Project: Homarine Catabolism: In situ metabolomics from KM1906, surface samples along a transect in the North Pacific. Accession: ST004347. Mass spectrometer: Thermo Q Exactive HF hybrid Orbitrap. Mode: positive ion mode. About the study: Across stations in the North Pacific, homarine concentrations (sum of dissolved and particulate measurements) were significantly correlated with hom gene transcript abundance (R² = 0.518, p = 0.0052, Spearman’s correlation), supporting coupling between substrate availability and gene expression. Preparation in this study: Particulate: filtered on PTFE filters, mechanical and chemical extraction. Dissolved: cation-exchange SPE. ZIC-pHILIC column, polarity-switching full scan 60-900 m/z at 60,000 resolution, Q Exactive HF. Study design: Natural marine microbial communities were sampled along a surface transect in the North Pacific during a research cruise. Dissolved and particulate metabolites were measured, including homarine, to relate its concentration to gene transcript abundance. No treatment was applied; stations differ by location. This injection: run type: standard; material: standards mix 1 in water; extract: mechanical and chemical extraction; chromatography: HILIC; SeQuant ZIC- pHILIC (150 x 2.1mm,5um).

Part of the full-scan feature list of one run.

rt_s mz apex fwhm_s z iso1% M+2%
466 62.061 6.3e5 53 - - -
470 139.123 2.4e5 49 - - -
471 88.076 5.5e5 22 1 6 -
472 116.107 2.3e5 181 - - -
479 128.954 2.0e5 24 - - -
480 138.055 1.3e7 19 1 8 -
480 111.092 3.3e5 86 - - -
481 102.128 3.2e5 25 - - -
481 75.056 2.5e5 65 - - -
485 88.076 5.0e5 9 - - -
486 96.081 2.2e5 21 1 10 -
486 167.154 1.1e5 98 - - -
490 119.090 4.0e5 25 1 10 -
491 104.071 4.3e7 20 1 0 1
491 105.074 1.9e6 20 1 12 -
491 354.051 1.9e5 29 - - -
491 115.123 1.9e5 88 - - -
491 244.112 1.2e5 18 - - -
491 162.050 1.1e5 18 - - -
493 72.081 2.4e6 22 1 5 -
495 171.113 1.1e6 224 - - -
497 60.045 3.0e5 154 - - -
503 88.076 5.1e5 21 - - -
506 190.107 8.6e5 161 1 11 -
506 139.123 2.2e5 78 - - -
509 80.948 1.6e5 25 - - -
511 118.065 1.3e6 29 - - -
512 295.129 1.5e7 18 1 16 2
512 317.111 1.0e6 20 1 17 -
512 120.081 5.6e5 18 1 10 -
512 166.086 2.0e5 18 1 9 -
512 373.106 1.4e5 18 1 19 -
514 339.093 1.9e5 18 1 15 -
517 100.076 1.8e5 5 - - -
519 212.095 4.7e6 251 - - -
519 118.065 1.5e6 6 - - -
519 194.085 4.8e5 179 - - -
520 380.067 2.8e5 16 - - -
520 127.073 1.2e5 131 - - -
521 84.081 6.2e6 18 1 7 -
522 60.045 3.2e5 36 - - -
522 174.050 1.3e5 18 - - -
522 130.086 3.9e7 17 1 7 -
522 131.084 1.6e5 17 - - -
522 425.125 1.4e5 18 - - -
522 112.076 1.1e5 47 - - -
523 183.085 5.6e5 18 - - -
523 208.064 1.4e5 17 - - -
524 136.076 1.8e6 18 - - -
524 165.055 1.2e6 18 1 11 -
524 88.076 5.2e5 15 - - -
524 119.049 5.0e5 17 - - -
524 91.055 4.8e5 19 1 9 -
524 147.044 3.6e5 18 1 12 -
524 95.050 3.2e5 19 - - -
526 226.045 2.0e5 17 - - -
527 182.081 5.6e6 18 - - -
527 123.044 7.4e5 18 - - -
528 137.079 1.7e5 17 - - -
529 75.056 2.6e5 91 - - -
532 198.124 2.2e5 17 1 14 -
533 106.087 1.9e5 123 - - -
536 62.061 6.5e5 24 - - -
536 88.076 4.7e5 91 - - -
537 213.099 3.7e5 248 - - -
542 411.109 1.3e5 17 - - -
542 366.051 3.6e5 15 1 13 -
542 210.017 2.0e5 22 - - -
542 117.068 1.2e5 16 - - -
543 116.071 3.2e7 18 1 6 5
543 211.105 4.6e6 21 1 9 -
543 70.066 3.5e6 16 1 4 -
543 399.222 1.4e5 14 - - -
543 75.027 1.2e5 18 - - -
543 157.097 1.1e5 19 - - -
544 190.121 2.8e5 14 - - -
544 143.118 2.6e5 16 - - -
545 189.123 3.9e7 17 1 9 1
545 166.053 9.5e6 18 1 5 4
545 188.035 2.0e6 22 1 5 5
545 126.092 1.5e6 17 1 7 -
545 149.027 1.1e6 18 - - -
545 377.240 2.4e5 12 1 25 -
545 227.079 2.1e5 20 - - -
545 263.052 1.8e5 15 - - -
545 353.021 1.4e5 16 - - -
546 309.057 7.8e6 14 1 11 8
546 72.081 3.2e5 17 - - -
546 233.087 1.3e5 19 - - -
546 247.176 1.1e5 15 - - -
547 74.024 1.4e5 18 - - -
548 102.055 1.2e5 21 - - -
549 331.039 1.0e6 16 1 13 11
550 92.037 7.8e5 159 - - -
556 96.081 1.5e5 102 - - -
562 181.008 2.0e5 15 - - -
566 128.954 2.3e5 27 - - -
566 304.150 1.2e5 14 1 20 -
574 596.217 3.5e5 22 - - -
575 385.129 1.6e7 21 1 16 4
575 407.111 1.2e6 19 1 15 5
577 429.093 1.9e5 20 - - -
578 136.062 3.6e5 22 - - -
581 86.061 4.7e5 177 - - -
582 61.040 3.7e5 139 - - -
582 204.053 1.5e5 44 - - -
583 60.045 3.4e5 87 - - -
583 75.056 3.0e5 30 - - -
584 60.058 1.1e5 10 - - -
586 102.092 2.2e5 52 - - -
587 162.112 3.1e7 15 1 7 1
587 163.110 1.5e5 13 - - -
589 74.061 5.6e5 8 - - -
591 120.066 3.5e6 18 - - -
591 164.029 2.5e5 16 - - -
592 234.077 6.6e5 75 - - -
593 147.115 3.0e5 12 - - -
594 146.118 7.5e7 16 1 8 -
594 102.055 4.8e5 19 - - -
594 87.045 4.0e5 16 - - -
594 203.015 3.1e5 20 - - -
594 121.069 1.8e5 18 - - -
595 144.102 3.1e6 14 1 7 -
595 194.118 2.4e5 276 - - -
605 400.888 1.8e5 79 - - -
606 126.055 1.3e5 6 - - -
608 96.045 1.3e5 10 - - -
609 203.072 2.1e5 17 - - -
609 162.076 5.5e6 20 - - -
609 180.087 4.7e6 21 - - -
611 202.069 3.2e6 19 - - -
611 243.095 2.3e5 18 - - -
612 144.066 4.3e5 22 1 8 -
612 128.954 3.9e5 41 - - -
612 163.079 3.7e5 20 1 11 -
612 113.108 3.5e5 49 - - -
612 181.090 3.2e5 20 - - -
612 98.061 1.2e5 26 - - -
614 126.055 1.9e5 9 - - -
616 274.090 7.7e5 21 1 11 -
620 252.108 7.4e6 23 1 10 1
624 234.097 1.2e6 20 1 11 -
624 264.045 2.8e5 22 - - -
624 96.056 1.1e5 8 - - -
625 88.076 3.9e5 8 - - -
625 112.062 3.8e5 9 - - -
625 72.081 3.6e5 100 - - -
625 100.076 2.7e5 154 - - -
625 95.061 2.3e5 35 - - -
625 259.148 1.8e5 25 1 14 -
625 212.074 1.7e5 18 - - -
625 286.027 1.3e5 20 - - -
626 114.092 5.6e5 374 - - -
626 96.045 1.7e5 23 - - -
628 60.058 1.1e5 10 - - -
630 88.076 4.0e5 185 - - -
631 220.082 8.9e6 19 1 9 -
631 290.135 8.1e6 18 1 12 2
631 242.063 3.4e6 20 1 9 1
631 312.117 2.7e6 18 1 12 -
631 258.037 1.8e5 18 - - -
632 328.091 1.1e5 17 - - -
635 356.081 1.7e5 23 1 17 -
636 258.110 3.6e5 14 1 10 -
636 334.099 2.7e5 22 1 13 -
636 106.087 1.4e5 161 - - -
636 80.050 1.1e5 47 - - -
640 68.050 2.2e5 18 - - -
641 75.056 3.0e5 52 - - -
641 87.056 1.2e5 13 - - -
643 90.056 1.9e6 24 - - -
643 86.061 1.8e6 22 1 5 -
643 83.061 7.8e5 5 - - -
644 132.066 1.7e7 19 1 6 1
644 250.988 2.8e6 622 - - -
644 114.055 2.6e5 19 1 6 -
645 74.061 5.6e5 9 - - -
645 176.030 1.1e5 13 1 20 -
649 105.074 1.1e5 27 - - -
650 155.043 1.5e6 24 - - -
650 191.040 1.2e5 18 - - -
650 157.080 5.7e5 67 - - -
651 133.061 1.8e6 28 1 5 -
651 177.025 2.3e5 19 - - -
652 151.048 1.1e5 23 - - -
653 147.076 1.2e7 23 1 6 -
653 156.077 8.7e6 65 - - -
653 120.066 6.7e6 23 1 4 1
653 130.050 6.5e6 23 1 5 -
653 110.072 2.9e6 69 1 7 -
653 84.045 1.6e6 23 1 6 -
653 169.058 9.0e5 21 1 6 -
653 309.041 2.9e5 192 - - -
653 102.055 2.2e5 42 - - -
653 363.089 1.5e5 41 - - -
654 134.081 2.0e5 5 - - -
655 114.066 4.0e5 5 - - -
655 171.076 2.5e5 23 - - -
656 74.061 7.2e5 17 - - -
656 61.040 3.9e5 73 - - -
